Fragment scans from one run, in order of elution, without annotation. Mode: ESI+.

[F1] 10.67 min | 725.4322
- big peaks (over 30%): 691.4393	691.9404	692.4401
- mid-size peaks (5 to 30%): 692.9358

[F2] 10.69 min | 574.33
- big peaks (over 30%): 184.0730	313.2729
- mid-size peaks (5 to 30%): 104.1072	185.0766	239.2365	314.2758
- small peaks (up to 5%): 95.0860	105.1105	109.1015	186.0779	240.2402	257.2469	555.3591

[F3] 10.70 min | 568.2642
- big peaks (over 30%): 207.9978
- mid-size peaks (5 to 30%): 104.1073	120.9662	142.9381	184.0728
- small peaks (up to 5%): 80.9481	150.1223	225.9991	256.2227	267.9886	318.1299	328.3901	383.2531

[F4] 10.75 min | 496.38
- big peaks (over 30%): 104.1073	184.0732
- mid-size peaks (5 to 30%): 185.0767	478.3292
- small peaks (up to 5%): 86.0970	105.1106

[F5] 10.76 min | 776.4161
- big peaks (over 30%): 107.9670	691.4377	691.9406	692.4412
- small peaks (up to 5%): 192.9440	692.9449	699.4260

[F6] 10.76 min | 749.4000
- big peaks (over 30%): 691.4379	691.9397
- mid-size peaks (5 to 30%): 138.9062	140.9036	577.5211	692.4434
- small peaks (up to 5%): 180.9966	303.2955	410.0270	482.4217	692.9485

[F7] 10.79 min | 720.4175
- big peaks (over 30%): 691.4372	691.9382	692.4410
- mid-size peaks (5 to 30%): 549.4841	692.9401
- small peaks (up to 5%): 409.0226	564.5072

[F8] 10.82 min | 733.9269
- big peaks (over 30%): 107.9670	691.4376	691.9394	692.4410
- mid-size peaks (5 to 30%): 692.9399

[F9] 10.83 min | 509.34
- big peaks (over 30%): 184.0730
- mid-size peaks (5 to 30%): 104.1073
- small peaks (up to 5%): 492.3435

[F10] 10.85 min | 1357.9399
- big peaks (over 30%): 223.1688	224.1725	263.2003	264.2035	373.2728
- mid-size peaks (5 to 30%): 187.1479	191.1426	205.1584	219.1743	227.1798	245.1893	267.2320	268.2346	289.2161	291.1590	307.2265	356.2661	374.2768	533.3627	534.3658	551.3715	552.3761	569.3843	570.3892	571.3908	584.4041	585.4050	602.4130

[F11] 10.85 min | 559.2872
- big peaks (over 30%): 299.2575
- mid-size peaks (5 to 30%): 155.0102	300.2609
- small peaks (up to 5%): 95.0859

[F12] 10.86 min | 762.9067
- big peaks (over 30%): 691.4392	691.9406	692.4397
- mid-size peaks (5 to 30%): 107.9671	165.9251
- small peaks (up to 5%): 167.9219	495.3314	575.5001

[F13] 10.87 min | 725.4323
- big peaks (over 30%): 691.4380	691.9397	692.4417
- mid-size peaks (5 to 30%): 692.9360

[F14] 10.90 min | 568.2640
- big peaks (over 30%): 207.9980
- mid-size peaks (5 to 30%): 104.1074	120.9661	126.9681	184.0734	388.1070
- small peaks (up to 5%): 55.9297	219.9860

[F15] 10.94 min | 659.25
- big peaks (over 30%): 479.1859	497.1957	659.2477
- mid-size peaks (5 to 30%): 92.0992	97.0654	123.0803	155.1063	316.9942	343.1946	349.0059	479.2504	480.1866	498.2021
- small peaks (up to 5%): 95.0496	95.0857	107.0855	129.0909	133.1008	135.1166	161.1329	163.1124	183.1386	223.1692	245.1877	298.9867	344.1962	373.2723	515.2121

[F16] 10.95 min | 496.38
- big peaks (over 30%): 104.1072	184.0730
- mid-size peaks (5 to 30%): 185.0766	478.3274
- small peaks (up to 5%): 86.0969	105.1105	479.3297

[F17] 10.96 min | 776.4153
- big peaks (over 30%): 107.9670	691.4376	691.9376	692.4409
- mid-size peaks (5 to 30%): 192.9441
- small peaks (up to 5%): 692.9442

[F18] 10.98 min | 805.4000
- big peaks (over 30%): 691.4397	691.9399
- mid-size peaks (5 to 30%): 575.9715	692.4411
- small peaks (up to 5%): 151.0392	273.2031

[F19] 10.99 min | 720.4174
- big peaks (over 30%): 691.4377	691.9387	692.4416
- mid-size peaks (5 to 30%): 692.9412
- small peaks (up to 5%): 549.4870	564.5054	565.5132

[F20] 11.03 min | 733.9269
- big peaks (over 30%): 107.9670	691.4381	691.9394	692.4409
- mid-size peaks (5 to 30%): 692.9435

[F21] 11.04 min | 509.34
- big peaks (over 30%): 184.0730
- mid-size peaks (5 to 30%): 104.1073	492.3436

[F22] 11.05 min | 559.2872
- big peaks (over 30%): 299.2573
- mid-size peaks (5 to 30%): 155.0101	300.2607
- small peaks (up to 5%): 95.0859	98.9845

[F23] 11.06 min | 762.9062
- big peaks (over 30%): 691.4372	691.9387
- mid-size peaks (5 to 30%): 107.9671	165.9250	167.9227	409.0251	692.4418

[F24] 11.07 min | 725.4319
- big peaks (over 30%): 691.4382	691.9395	692.4413
- mid-size peaks (5 to 30%): 692.9427

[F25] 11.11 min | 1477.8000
- big peaks (over 30%): 1359.8887	1360.8903
- mid-size peaks (5 to 30%): 104.1074	1361.8901	1362.8988
- small peaks (up to 5%): 1125.4905	1360.1962	1360.5901

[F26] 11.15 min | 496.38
- big peaks (over 30%): 104.1073	184.0731
- mid-size peaks (5 to 30%): 478.3280
- small peaks (up to 5%): 86.0969	105.1106	185.0768

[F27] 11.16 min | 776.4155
- big peaks (over 30%): 107.9670	691.4385	691.9390	692.4422
- mid-size peaks (5 to 30%): 192.9442
- small peaks (up to 5%): 692.0518

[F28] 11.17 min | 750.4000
- big peaks (over 30%): 691.4370	691.9406	692.4439
- mid-size peaks (5 to 30%): 138.9063	140.9034	286.9877	495.3287	577.5175	578.5185	665.2668	692.9413
- small peaks (up to 5%): 335.0733

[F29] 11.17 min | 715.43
- big peaks (over 30%): 575.5031
- mid-size peaks (5 to 30%): 688.4249	688.9304	707.4055	708.4062
- small peaks (up to 5%): 99.0807	107.0857	121.1010	183.1375	689.3976	691.4368

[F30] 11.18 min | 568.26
- big peaks (over 30%): 184.0734	207.9978
- mid-size peaks (5 to 30%): 104.1073	120.9660
- small peaks (up to 5%): 72.9150	96.9240	209.1735	243.1960	361.2739	387.2274

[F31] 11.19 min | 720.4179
- big peaks (over 30%): 691.4382	691.9395	692.4424
- mid-size peaks (5 to 30%): 549.4872	564.5054	692.9430	693.4421
- small peaks (up to 5%): 691.3182

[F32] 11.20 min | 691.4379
- big peaks (over 30%): 549.4876	691.4380
- mid-size peaks (5 to 30%): 550.4904	551.4954
- small peaks (up to 5%): 121.1010	149.1326	183.1378	216.9738	223.1689	237.2221	307.2244	495.3285	496.3324	593.3851	593.8895	605.1161	682.4388	682.9346

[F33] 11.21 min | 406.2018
- big peaks (over 30%): 212.1179
- mid-size peaks (5 to 30%): 213.1214	313.1442	406.2019
- small peaks (up to 5%): 195.0913

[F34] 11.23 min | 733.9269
- big peaks (over 30%): 107.9671	691.4385	691.9398	692.4412
- mid-size peaks (5 to 30%): 692.9419

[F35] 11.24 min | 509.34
- big peaks (over 30%): 184.0731
- mid-size peaks (5 to 30%): 104.1073	492.3436

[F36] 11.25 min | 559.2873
- big peaks (over 30%): 299.2574
- mid-size peaks (5 to 30%): 155.0102	300.2608
- small peaks (up to 5%): 81.0703	95.0859	98.9844

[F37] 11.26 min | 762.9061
- big peaks (over 30%): 691.4377	691.9395
- mid-size peaks (5 to 30%): 107.9670	165.9252	409.0235	692.4415
- small peaks (up to 5%): 167.9225	575.5038	692.9398

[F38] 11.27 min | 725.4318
- big peaks (over 30%): 691.4375	691.9390	692.4401
- mid-size peaks (5 to 30%): 692.9418

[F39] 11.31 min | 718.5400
- big peaks (over 30%): 691.4381	691.9391	692.4403
- mid-size peaks (5 to 30%): 563.5035	564.5076	576.5071	577.5190	578.5159	692.9380	693.4438	707.4016

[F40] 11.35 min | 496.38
- big peaks (over 30%): 104.1073	184.0731
- mid-size peaks (5 to 30%): 185.0765	478.3277
- small peaks (up to 5%): 86.0968	105.1105	479.3300

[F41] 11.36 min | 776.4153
- big peaks (over 30%): 691.4382	691.9399	692.4420
- mid-size peaks (5 to 30%): 107.9670	192.9444	692.9434

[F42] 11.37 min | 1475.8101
- big peaks (over 30%): 1359.8884	1360.8918
- mid-size peaks (5 to 30%): 104.1073
- small peaks (up to 5%): 1220.4766

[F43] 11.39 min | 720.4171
- big peaks (over 30%): 691.4386	691.9398	692.4418
- mid-size peaks (5 to 30%): 409.0233	549.4921	564.5084	692.9432
- small peaks (up to 5%): 495.3286	691.3185

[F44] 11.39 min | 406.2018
- big peaks (over 30%): 212.1180
- mid-size peaks (5 to 30%): 213.1213	313.1448	406.2021
- small peaks (up to 5%): 195.0920

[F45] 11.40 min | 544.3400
- big peaks (over 30%): 98.9846	104.1073	146.9816	184.0730	261.0366	485.2633
- mid-size peaks (5 to 30%): 81.0341	85.1017	86.0968	97.1015	109.0287	127.0390	145.0493	173.0205	339.2890	359.2570	361.2725	486.2659	544.3370
- small peaks (up to 5%): 88.0398	92.0998	155.0103

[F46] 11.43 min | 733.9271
- big peaks (over 30%): 107.9670	691.4380	691.9396	692.4407
- mid-size peaks (5 to 30%): 692.9429

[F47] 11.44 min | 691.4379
- big peaks (over 30%): 549.4873	550.4901	691.4388
- mid-size peaks (5 to 30%): 549.3234	682.4371
- small peaks (up to 5%): 107.0854	121.1011	123.0799	155.1059	183.1378	223.1689	237.2216	495.3279	549.8215	551.4965	605.1136

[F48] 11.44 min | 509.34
- big peaks (over 30%): 184.0732
- mid-size peaks (5 to 30%): 104.1073	492.3436

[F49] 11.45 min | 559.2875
- big peaks (over 30%): 299.2576
- mid-size peaks (5 to 30%): 155.0103	300.2609
- small peaks (up to 5%): 95.0860	98.9847	111.1168	184.0731

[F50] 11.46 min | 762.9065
- big peaks (over 30%): 691.4380	691.9401	692.4411
- mid-size peaks (5 to 30%): 107.9671	165.9254	167.9223	409.0234	575.5046	692.9415

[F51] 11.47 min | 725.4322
- big peaks (over 30%): 691.4388	691.9400	692.4420
- mid-size peaks (5 to 30%): 692.9407

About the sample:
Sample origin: Theonella swinhoei
Mass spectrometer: Q Exactive
Preparation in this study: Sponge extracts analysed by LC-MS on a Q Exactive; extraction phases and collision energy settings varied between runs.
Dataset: Theonella swinhoei (white chemotype)
